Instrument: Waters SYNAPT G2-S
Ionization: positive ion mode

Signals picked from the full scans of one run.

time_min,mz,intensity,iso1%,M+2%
0.74,399.2468,7.8e2,-,-
0.74,831.6799,7.6e2,-,-
0.74,603.5297,6.0e2,-,-
0.74,231.0670,5.8e2,-,-
0.74,130.9588,4.5e2,-,-
0.74,848.5112,4.2e2,-,-
0.76,803.6512,6.5e2,-,-
0.76,282.2214,6.5e2,-,-
0.76,293.1089,4.3e2,-,-
0.78,522.5955,6.3e2,-,-
0.78,251.2369,5.6e2,-,-
0.78,490.2103,4.2e2,-,-
0.79,282.9046,9.5e2,-,-
0.79,405.2598,5.6e2,-,-
0.79,223.2056,5.2e2,-,-
0.79,521.3282,4.4e2,-,-
0.83,184.8850,8.9e2,-,-
0.83,273.1185,4.8e2,-,-
0.83,108.0557,4.5e2,-,-
0.83,409.1808,3.8e2,-,-
0.85,157.1084,7.0e2,-,-
0.85,138.0665,5.5e2,-,-
0.88,232.0628,4.9e2,-,-
0.88,218.1388,4.5e2,-,-
0.90,272.8791,5.9e2,-,-
